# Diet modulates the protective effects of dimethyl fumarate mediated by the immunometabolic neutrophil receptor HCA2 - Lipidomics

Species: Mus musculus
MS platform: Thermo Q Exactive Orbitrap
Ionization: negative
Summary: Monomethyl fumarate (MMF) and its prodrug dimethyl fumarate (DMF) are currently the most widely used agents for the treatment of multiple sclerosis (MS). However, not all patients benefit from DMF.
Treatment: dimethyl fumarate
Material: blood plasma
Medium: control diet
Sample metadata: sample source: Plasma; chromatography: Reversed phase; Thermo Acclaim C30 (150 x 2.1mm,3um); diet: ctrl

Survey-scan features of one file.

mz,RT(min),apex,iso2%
1540.722,36.75,1.4e5,-
888.881,36.75,1.4e5,-
956.868,36.75,1.3e5,-
1248.794,36.75,1.3e5,-
1370.747,36.75,1.2e5,-
690.879,36.75,1.1e5,-
752.905,36.75,1.1e5,-
1275.782,36.75,1.1e5,-
1472.738,36.75,1.1e5,-
697.887,36.75,1.1e5,-
1024.858,36.75,1.0e5,-
1554.733,36.75,9.9e4,-
616.930,36.75,9.7e4,-
840.870,36.75,9.2e4,-
963.329,36.75,8.7e4,-
772.882,36.75,8.7e4,-
976.847,36.75,8.6e4,-
548.941,36.75,8.4e4,-
1038.815,36.75,8.3e4,-
458.001,36.75,7.9e4,-
1391.773,36.75,7.5e4,-
1242.776,36.75,7.4e4,-
1296.801,36.75,7.1e4,-
532.020,36.75,6.3e4,-
970.826,36.75,6.2e4,-
1568.742,36.75,5.8e4,-
672.859,36.75,5.7e4,-
1228.815,36.75,5.6e4,-
398.950,36.75,5.3e4,-
740.848,36.75,5.3e4,-
1118.800,36.75,5.2e4,-
604.873,36.75,4.8e4,-
1270.767,36.75,4.8e4,-
736.830,36.75,4.6e4,-
329.030,36.79,3.3e5,-
351.012,36.79,2.0e5,-
850.902,36.79,8.8e4,-
902.837,36.79,8.6e4,-
782.915,36.79,6.8e4,-
690.949,36.79,5.5e4,-
